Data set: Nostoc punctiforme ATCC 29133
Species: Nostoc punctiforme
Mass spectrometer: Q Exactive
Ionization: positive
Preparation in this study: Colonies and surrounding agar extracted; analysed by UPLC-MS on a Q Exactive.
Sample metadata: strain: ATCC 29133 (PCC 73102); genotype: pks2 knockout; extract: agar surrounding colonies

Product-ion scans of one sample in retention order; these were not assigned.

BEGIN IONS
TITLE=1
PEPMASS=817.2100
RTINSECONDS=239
632.1673 999
685.1495 922
551.1445 708
127.0387 678
326.0740 651
479.1219 573
398.0948 572
560.1494 520
145.0487 500
632.6679 481
551.6458 406
415.0984 365
496.1248 356
686.1523 264
407.1005 262
560.6481 241
633.1700 226
552.1458 125
523.0898 104
343.0758 101
480.1225 101
815.2390 98
722.6967 89
568.1469 80
629.5762 78
555.2664 74
497.5707 72
289.0902 71
END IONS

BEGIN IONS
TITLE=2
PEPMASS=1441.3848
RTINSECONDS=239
1441.3765 999
685.1493 756
686.1478 307
991.2309 283
651.1411 118
363.0582 109
1101.2771 101
897.0930 62
321.2735 58
306.6788 55
504.1581 53
114.1177 50
163.0598 47
END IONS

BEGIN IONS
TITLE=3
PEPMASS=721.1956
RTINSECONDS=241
127.0386 999
326.0743 981
685.1472 971
398.0952 834
145.0489 747
479.1214 632
551.1418 571
632.1687 450
407.0999 426
551.6436 354
415.0974 307
560.1484 299
686.1486 273
632.6704 248
343.0764 207
109.0284 160
651.1378 160
173.0435 158
560.6494 147
480.1216 147
496.1239 128
552.1465 123
363.0585 99
399.0980 91
254.0538 89
561.1517 89
440.4333 81
489.0912 78
END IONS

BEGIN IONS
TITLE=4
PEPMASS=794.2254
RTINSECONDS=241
326.0740 999
794.2222 638
479.1213 580
569.1525 547
398.0947 515
127.0387 513
145.0488 505
416.1053 467
551.1420 437
307.1003 277
551.6431 272
363.1259 243
253.0697 240
651.1454 189
704.6935 188
704.1874 122
552.1456 115
569.6565 99
163.0597 96
379.0912 87
363.0595 85
177.0131 85
632.1715 85
722.2020 80
525.1050 80
241.0700 78
399.1547 70
271.0791 69
END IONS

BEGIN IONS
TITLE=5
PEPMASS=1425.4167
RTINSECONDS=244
1425.4061 999
975.2653 265
267.0568 93
976.2700 84
1136.1000 79
363.1234 72
964.1927 71
916.6098 61
250.1943 60
392.1421 55
202.8856 53
END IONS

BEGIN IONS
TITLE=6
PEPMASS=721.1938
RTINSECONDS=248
326.0739 999
127.0387 540
685.1445 448
145.0489 399
398.0944 371
479.1218 347
551.1393 235
416.1042 205
407.0998 203
632.1644 196
632.6740 178
429.1292 158
651.1448 93
560.1454 84
254.0533 82
415.0992 81
173.0438 73
268.1046 71
417.0675 71
569.1514 59
343.0760 56
377.2115 54
345.0446 52
653.1566 52
538.6617 50
109.0285 50
554.3795 49
263.0593 47
END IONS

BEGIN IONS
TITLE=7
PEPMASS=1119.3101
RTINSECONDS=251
499.1156 999
652.1633 887
1119.3110 604
185.0414 502
652.6657 499
607.1524 488
669.1483 438
607.6482 399
167.0308 318
745.1884 294
975.2453 278
898.7397 251
651.1409 169
454.1016 164
745.6906 158
473.1226 158
868.2273 145
1021.7744 127
1021.2831 113
670.1566 111
592.6416 108
868.7330 108
724.1847 107
1085.3169 107
289.0913 97
635.1692 92
1101.2834 88
779.2124 88
END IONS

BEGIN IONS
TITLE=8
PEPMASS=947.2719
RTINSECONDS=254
479.1210 999
947.2677 931
326.0735 877
569.1533 802
722.1976 777
722.7015 635
551.1423 624
704.1902 588
632.1678 566
857.2360 478
569.6529 475
416.1059 404
398.0949 376
632.6707 330
704.6879 329
551.6425 324
857.7439 323
570.1589 252
723.1968 223
875.7518 199
875.2438 162
480.1236 151
705.1891 149
633.1714 146
651.1434 127
145.0494 125
858.2352 113
525.1127 108
END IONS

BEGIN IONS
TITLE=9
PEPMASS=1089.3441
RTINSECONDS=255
307.1020 999
323.0962 622
253.0692 425
271.0798 325
289.0900 180
485.1466 146
479.1239 137
241.0695 130
341.1060 121
788.1434 106
198.9226 62
215.0346 61
156.8615 50
END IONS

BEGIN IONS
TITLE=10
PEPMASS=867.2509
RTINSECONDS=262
127.0387 999
145.0492 737
637.1514 427
307.1010 412
669.1761 405
349.0698 364
813.2230 362
493.1112 229
253.0698 214
509.1016 200
326.0733 165
475.0996 153
635.1703 135
507.1189 120
527.2753 107
331.0591 102
363.0530 101
274.9898 90
214.1517 81
179.0551 73
133.0500 69
189.8168 67
128.0427 63
END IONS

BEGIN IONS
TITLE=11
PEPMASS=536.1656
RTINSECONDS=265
361.1089 999
299.0605 670
167.0546 196
362.1133 155
300.0605 135
415.0347 124
428.8501 111
344.9754 89
485.8148 56
491.1727 53
495.7961 45
359.0249 44
223.0639 43
239.0936 43
345.0120 42
91.0574 41
416.0319 38
107.9668 36
513.8006 36
467.8088 36
401.8661 35
87.0441 34
132.1012 28
444.8163 28
160.0972 27
168.0552 26
97.0279 24
END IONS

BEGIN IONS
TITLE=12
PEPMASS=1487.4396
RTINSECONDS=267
785.2134 999
632.1682 950
938.2633 893
1487.4340 862
938.7651 840
1091.3066 832
479.1206 808
1244.8577 681
1244.3669 668
326.0741 616
785.7214 602
939.2582 569
786.2167 545
632.6671 511
875.7411 510
1181.3473 503
875.2479 479
1091.8226 465
1028.2874 463
1028.7858 452
1181.8331 437
1335.4008 431
1245.3501 422
1334.8931 417
1334.3824 368
1092.3077 365
1397.8981 362
1182.3463 359
END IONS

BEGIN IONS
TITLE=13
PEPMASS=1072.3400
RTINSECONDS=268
307.1009 999
253.0697 632
271.0809 361
289.0901 277
241.0695 232
451.1409 167
415.1178 134
163.0591 75
308.1027 75
385.1111 71
229.0686 66
326.0730 63
433.1324 60
487.6619 56
791.4201 56
846.0595 54
254.0742 51
355.1015 48
559.1656 48
655.5303 47
493.9849 45
493.1002 44
368.0017 42
173.0436 37
272.0850 34
END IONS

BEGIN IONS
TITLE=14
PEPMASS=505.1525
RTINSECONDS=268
347.0930 999
505.1505 852
348.0967 142
428.8510 62
446.8630 50
203.0519 33
361.1097 27
END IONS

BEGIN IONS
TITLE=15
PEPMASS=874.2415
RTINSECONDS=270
326.0745 999
479.1202 839
551.1428 746
632.1688 658
127.0387 624
704.6882 609
704.1887 539
398.0943 495
685.1450 489
632.6703 485
145.0490 432
416.1054 346
785.2136 340
651.1392 157
560.6484 156
713.1957 154
686.1470 153
705.1904 147
498.0949 145
829.1917 144
633.1727 143
407.1017 133
173.0434 130
551.6438 116
327.0742 115
363.0577 112
254.0545 111
417.0679 108
END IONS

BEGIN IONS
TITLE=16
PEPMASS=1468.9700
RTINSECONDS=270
307.1009 999
253.0696 450
271.0795 236
433.1318 201
289.0905 162
451.1426 153
613.1954 125
308.1041 119
241.0691 100
415.1188 79
469.1530 75
385.1098 61
229.0696 37
397.1113 36
254.0738 36
373.1119 35
434.1343 32
325.1107 25
595.1812 24
272.0836 23
211.0577 22
547.1584 21
1299.3251 21
452.1429 20
END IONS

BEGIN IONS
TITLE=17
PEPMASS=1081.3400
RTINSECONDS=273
307.1008 999
253.0691 569
271.0797 404
308.1039 212
289.0896 175
241.0691 164
433.1306 160
451.1393 134
163.0597 133
385.1113 63
229.0697 62
397.1122 56
415.1209 56
760.8800 52
479.1226 49
326.0745 46
254.0729 43
562.1370 43
916.8500 42
865.1263 41
405.7456 41
638.8367 39
992.6460 38
447.3458 34
498.0912 33
173.0437 32
386.1577 32
346.9552 32
END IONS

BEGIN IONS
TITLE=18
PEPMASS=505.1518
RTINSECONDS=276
428.8515 999
347.0932 953
505.1510 883
446.8630 675
429.8537 182
348.0962 153
368.8855 151
447.8603 114
464.8701 107
72.0812 100
92.0396 65
410.8409 65
414.8430 49
411.8419 46
444.8217 43
350.8918 41
451.8674 41
157.0963 38
418.8303 34
408.8731 33
425.8278 33
391.8492 32
107.9664 32
148.0602 31
203.0510 30
491.9392 29
409.4171 28
387.9772 28
END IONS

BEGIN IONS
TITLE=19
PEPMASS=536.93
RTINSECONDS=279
428.8507 999
446.8622 708
299.0598 441
429.8519 218
167.0551 204
464.8736 142
92.0391 139
447.8579 85
300.0598 84
368.8858 81
415.0368 80
495.7954 49
359.0268 49
485.8131 48
410.8404 44
451.8670 41
254.0530 36
91.0574 36
476.8017 32
448.8601 31
430.8480 31
107.9663 31
239.0933 30
149.0450 30
416.0361 29
344.9749 28
281.0518 27
439.7887 27
END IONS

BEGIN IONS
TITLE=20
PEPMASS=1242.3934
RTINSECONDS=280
307.1006 999
323.0955 493
253.0694 398
271.0794 252
341.1058 173
308.1037 147
485.1458 145
241.0695 144
289.0894 126
433.1321 79
415.1220 78
385.1121 71
451.1441 70
613.1913 51
305.0856 51
1107.9346 50
179.0540 49
1019.2749 49
615.8055 47
1000.9177 46
229.0689 42
339.0980 35
254.0732 34
173.0447 32
END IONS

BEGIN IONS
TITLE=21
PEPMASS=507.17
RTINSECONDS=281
428.8511 999
507.1687 651
466.8388 582
446.8635 560
456.8575 346
430.8477 310
484.8556 289
429.8536 282
489.1539 278
438.8460 264
368.8848 196
459.1447 155
448.8727 143
464.8724 135
92.0388 121
347.0941 81
420.8666 81
505.1489 80
447.8659 68
86.0966 64
467.8428 52
410.8315 51
451.8712 48
87.0439 46
390.8605 44
103.1348 43
353.8693 39
78.0844 38
END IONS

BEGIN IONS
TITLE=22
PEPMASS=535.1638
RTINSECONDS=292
535.1612 999
299.0605 204
475.1404 73
167.0549 45
335.0644 45
415.0342 41
459.1470 38
428.8473 37
343.0996 36
446.8634 30
359.0289 20
495.7980 19
485.8108 16
506.8154 14
492.8254 12
91.0574 12
362.8854 10
160.0956 10
430.8466 10
300.0613 9
344.9749 9
127.0392 9
361.1129 9
97.0284 9
126.0156 8
353.0763 8
152.0949 8
123.1369 8
END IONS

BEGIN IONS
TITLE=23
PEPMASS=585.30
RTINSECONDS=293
358.1707 999
359.1738 171
327.1292 145
152.0558 64
228.1330 61
199.1071 30
480.8289 25
261.1183 25
160.0958 22
468.9722 22
522.7822 22
306.0795 20
212.1018 20
502.8032 20
END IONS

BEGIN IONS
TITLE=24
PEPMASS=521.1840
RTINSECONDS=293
521.1832 999
299.0612 549
167.0553 249
300.0618 171
452.8271 167
428.8506 156
92.0469 124
199.1077 98
152.0564 96
91.0576 93
301.0586 90
282.9032 84
400.8508 72
328.0605 60
127.0387 57
446.8635 56
281.0494 54
177.7961 51
456.8454 50
350.8888 49
70.0659 48
306.3823 43
220.9340 42
241.8336 42
90.9770 42
247.0493 39
61.0700 38
71.9218 36
END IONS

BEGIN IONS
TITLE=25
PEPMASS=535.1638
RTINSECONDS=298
299.0604 999
535.1613 654
167.0550 313
415.0326 279
495.7949 198
239.0937 88
485.8096 86
362.8870 73
359.0276 70
344.9740 67
187.1065 66
232.9285 59
281.0493 59
506.8161 53
152.0562 47
91.0573 45
467.7935 43
270.8591 40
323.8021 38
70.0656 38
63.0635 30
86.0603 30
END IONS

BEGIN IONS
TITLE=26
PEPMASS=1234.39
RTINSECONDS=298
307.1010 999
253.0695 539
271.0796 277
289.0904 248
451.1427 164
241.0701 163
433.1310 138
308.1030 133
415.1197 94
469.1531 93
613.1912 82
229.0697 75
254.0726 68
385.1107 66
397.1119 34
373.1101 31
272.0837 28
559.1619 26
173.0435 25
595.1814 23
547.1633 22
253.0450 22
614.2061 22
END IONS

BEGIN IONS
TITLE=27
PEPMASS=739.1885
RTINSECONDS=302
473.1239 999
739.1843 333
474.1260 236
595.1443 181
92.0389 174
326.0770 58
329.0826 57
554.7996 45
289.0516 45
248.7320 43
318.8390 40
189.2162 40
171.0996 38
59.0769 29
END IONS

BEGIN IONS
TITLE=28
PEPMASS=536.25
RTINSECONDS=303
299.0598 999
167.0544 226
415.0341 222
300.0598 213
187.1071 162
495.7972 140
137.0452 131
159.1123 127
485.8093 124
467.8022 70
344.9737 65
359.0276 53
296.1231 52
343.0959 52
239.0915 46
314.1361 45
416.0364 44
91.0575 43
448.8614 43
516.8210 43
301.0586 42
120.0654 41
513.8020 41
223.0636 41
490.8195 38
496.8017 38
435.8212 37
345.9777 36
END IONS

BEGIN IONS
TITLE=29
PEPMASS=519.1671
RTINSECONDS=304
361.1085 999
519.1661 772
299.0605 452
167.0550 186
362.1121 181
344.9741 118
91.0575 99
300.0601 97
359.0260 67
92.0466 43
415.0350 35
149.0439 32
450.8114 30
448.8100 29
267.9276 28
245.1113 26
494.8175 26
353.1225 26
160.0961 25
404.8439 22
413.9626 22
152.0566 21
70.0654 20
87.0444 20
END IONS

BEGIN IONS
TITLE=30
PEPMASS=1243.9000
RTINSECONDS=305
127.0386 999
145.0489 997
307.1006 514
97.0284 411
253.0690 384
271.0793 248
289.0904 175
241.0694 136
326.0736 76
163.0593 71
229.0695 62
509.1428 58
308.1047 55
635.1736 45
385.1126 42
433.1296 35
173.0439 32
87.0602 27
END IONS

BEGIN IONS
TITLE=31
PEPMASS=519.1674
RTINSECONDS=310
361.1087 999
519.1660 702
362.1120 154
299.0605 31
END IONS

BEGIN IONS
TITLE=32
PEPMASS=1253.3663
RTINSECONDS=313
1253.3757 999
479.1217 639
632.1707 637
1010.2885 529
785.2108 465
1028.7954 460
722.2021 435
326.0742 408
875.2449 407
704.1898 402
857.2360 360
1028.2915 349
785.7147 330
1029.2979 321
722.6984 306
857.7418 283
1163.8351 282
875.7471 268
569.1504 265
786.2169 173
1029.7953 167
1163.3285 161
876.7566 161
1164.3457 154
705.1925 145
876.2401 132
551.1460 130
704.6883 124
END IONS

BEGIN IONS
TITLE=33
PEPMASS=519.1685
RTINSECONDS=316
361.1088 999
519.1658 736
299.0602 401
167.0549 151
362.1129 112
300.0631 104
359.0276 77
91.0577 65
344.9752 62
438.8373 38
428.8492 33
107.9673 32
450.8214 31
239.0940 30
267.9287 29
451.8376 28
149.0444 27
415.0319 26
225.0432 25
367.9958 23
430.8371 22
72.0818 22
405.8341 22
429.9787 22
433.8390 22
233.9020 21
360.0298 21
410.8337 21
END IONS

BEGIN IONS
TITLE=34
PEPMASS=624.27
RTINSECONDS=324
240.1082 999
258.1179 526
184.0819 195
241.1107 138
196.0830 129
214.1302 68
506.8278 68
420.1703 67
178.1086 61
288.9206 44
602.6517 41
359.4369 36
290.0865 36
174.0382 35
503.0645 35
72.9005 29
71.9108 25
END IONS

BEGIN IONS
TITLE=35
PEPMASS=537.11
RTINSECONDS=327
428.8509 999
446.8628 878
299.0604 839
167.0548 254
300.0612 224
537.1105 184
411.0786 180
464.8722 160
301.0588 153
485.8111 146
495.7973 144
393.0688 132
410.8407 115
415.0353 113
344.9757 101
92.0393 65
368.8867 55
451.8683 55
223.0633 53
239.0942 53
107.9670 52
416.0366 52
467.8003 50
91.0576 49
359.0270 47
155.0810 41
477.7919 40
513.8055 39
END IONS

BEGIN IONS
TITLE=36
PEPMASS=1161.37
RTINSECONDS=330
307.1010 999
253.0695 517
271.0797 336
289.0919 154
241.0697 142
308.1046 121
451.1420 96
179.0545 91
748.7269 75
163.0591 74
547.9825 73
469.1534 68
427.8842 67
610.7406 63
259.0820 58
END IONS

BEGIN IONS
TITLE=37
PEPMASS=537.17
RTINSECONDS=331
428.8517 999
446.8623 842
299.0601 680
167.0549 235
300.0607 181
464.8719 169
415.0334 137
301.0594 107
485.8115 103
495.7954 96
410.8401 85
368.8827 55
91.0577 54
282.9040 53
467.8011 46
107.9669 44
451.8698 39
344.9742 38
223.0622 34
416.0322 31
149.0439 28
281.0469 28
90.9769 27
477.7792 27
468.8046 25
463.2986 25
225.0628 25
70.0657 24
END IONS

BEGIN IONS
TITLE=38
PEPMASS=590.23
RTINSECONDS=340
238.0924 999
245.1125 212
92.0473 101
199.0567 99
136.0607 69
282.9021 67
288.9220 60
358.0402 60
504.8041 57
455.8457 56
205.8340 55
149.1245 50
END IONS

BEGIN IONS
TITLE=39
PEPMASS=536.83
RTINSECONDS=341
299.0604 999
167.0549 416
446.8618 405
300.0616 328
415.0328 242
428.8510 217
301.0590 196
495.7971 169
467.8004 165
359.0276 129
91.0575 125
92.0395 92
239.0934 80
416.0354 75
506.8169 63
496.8030 62
485.8112 61
486.8117 59
494.8133 55
477.7859 53
107.9666 51
344.9729 49
149.0442 48
415.8596 47
440.8151 46
240.0948 46
468.8060 41
383.0580 41
END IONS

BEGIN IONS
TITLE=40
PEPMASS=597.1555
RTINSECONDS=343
136.0614 999
97.0284 284
250.0916 262
462.1002 211
348.0671 191
483.8049 63
152.0559 58
516.8213 52
434.4512 51
216.8077 51
268.1025 44
396.9791 41
80.0900 37
END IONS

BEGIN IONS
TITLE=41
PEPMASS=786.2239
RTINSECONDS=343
326.0744 999
479.1215 626
786.2244 297
416.1059 290
569.1525 249
543.1469 135
417.0676 127
498.0955 125
390.0963 118
632.1690 101
480.1306 95
407.1022 82
696.1884 78
722.6983 78
398.0964 75
633.1707 72
351.9955 64
378.1782 63
270.8737 61
173.8770 60
129.0551 57
345.0463 56
263.0591 54
239.2730 49
127.0382 45
END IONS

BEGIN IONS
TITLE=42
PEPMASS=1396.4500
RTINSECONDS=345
127.0386 999
145.0490 879
307.1005 724
97.0283 478
253.0683 416
271.0800 254
241.0692 246
289.0905 238
163.0595 224
1366.7726 65
433.1308 60
492.1191 60
733.7402 59
794.4926 57
138.0790 56
END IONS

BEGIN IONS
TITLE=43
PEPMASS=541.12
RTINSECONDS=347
541.1187 999
428.8520 732
446.8619 599
448.8593 472
430.8514 381
429.8526 378
447.8611 310
431.8482 81
152.0560 74
466.8736 72
459.7979 71
425.8924 69
160.0968 66
467.8144 64
63.9846 61
434.8176 61
390.8625 60
355.6671 60
311.2032 59
356.8683 58
61.9970 52
63.0947 51
END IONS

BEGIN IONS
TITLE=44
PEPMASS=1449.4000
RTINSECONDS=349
652.1641 999
724.1871 640
805.2134 608
652.6652 558
805.7126 400
724.6844 375
499.1151 309
653.1669 244
607.1516 205
975.2412 188
806.2142 180
1051.7931 170
607.6509 102
898.7394 98
760.1917 89
725.1902 81
1204.2998 69
1410.9110 62
913.7441 56
669.1584 49
574.3731 46
329.0853 45
381.1339 43
297.0793 38
325.6519 37
201.9189 36
END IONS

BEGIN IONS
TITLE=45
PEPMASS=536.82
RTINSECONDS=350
299.0600 999
167.0549 397
428.8529 330
300.0611 309
446.8593 289
495.7994 197
301.0592 180
467.8046 162
91.0578 133
485.8106 129
415.0346 126
359.0254 124
416.0338 59
239.0949 59
107.9674 58
496.8033 54
223.0627 50
429.8457 49
417.0359 46
468.8020 45
344.9760 44
281.0479 43
299.0924 43
454.8131 43
160.0976 39
446.8071 38
268.8333 36
83.0192 31
END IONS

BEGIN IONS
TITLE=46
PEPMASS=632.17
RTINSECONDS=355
326.0743 999
398.0955 697
407.1004 399
632.1704 208
479.1230 199
127.0385 124
551.1407 118
560.1470 105
254.0536 102
399.0968 98
350.8923 57
145.0489 54
327.0770 51
548.7717 50
522.7794 50
326.0375 48
408.1031 47
569.7714 47
398.0481 44
568.7677 41
480.8459 40
326.1126 38
558.7627 38
528.7816 36
539.7915 35
567.7704 35
571.7551 34
537.8404 33
END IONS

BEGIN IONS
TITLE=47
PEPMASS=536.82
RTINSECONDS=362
299.0602 999
300.0596 364
167.0549 344
428.8524 294
446.8636 272
415.0359 250
495.7986 218
467.8006 205
107.9666 186
301.0595 179
485.8106 174
344.9756 166
359.0276 152
239.0939 84
416.0380 67
454.8133 60
508.8113 57
281.0495 55
513.8055 52
506.8179 50
149.0441 49
497.7982 43
223.0635 41
226.8842 38
238.9731 35
80.9192 33
END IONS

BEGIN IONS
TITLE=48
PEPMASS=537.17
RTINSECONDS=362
428.8516 999
446.8616 835
299.0602 798
167.0550 254
300.0592 246
464.8709 209
495.7947 158
415.0339 136
301.0584 135
410.8404 112
282.9033 105
107.9664 104
239.0943 96
92.0395 65
359.0267 63
416.0339 58
300.9143 56
344.9741 55
149.0440 53
91.0577 52
467.8007 51
485.8142 49
281.0489 49
368.8868 47
364.9412 41
477.7864 41
263.1026 38
330.9334 36
END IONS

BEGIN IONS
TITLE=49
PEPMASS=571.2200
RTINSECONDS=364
194.0917 999
340.1505 113
170.0812 107
350.8906 80
195.0953 71
92.0462 32
484.8012 27
506.8143 26
176.0810 21
END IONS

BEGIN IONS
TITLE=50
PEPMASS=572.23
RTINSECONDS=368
194.0917 999
170.0808 149
340.1482 121
195.0949 99
107.9670 36
350.8925 36
380.8964 33
288.9217 30
232.9260 29
511.7828 28
502.8062 27
362.8844 27
90.9767 25
481.7971 24
326.2386 23
175.0957 20
88.0263 20
END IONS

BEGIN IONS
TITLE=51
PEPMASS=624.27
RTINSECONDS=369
240.1080 999
506.8298 161
214.1291 119
241.1105 103
196.0820 102
580.2801 83
488.8122 69
376.1809 68
178.1085 58
505.7924 41
92.0459 37
550.7669 34
532.7753 32
258.1186 29
533.7814 27
222.0974 27
140.0927 24
551.7829 23
288.9180 22
560.7715 22
430.8455 21
578.7691 20
END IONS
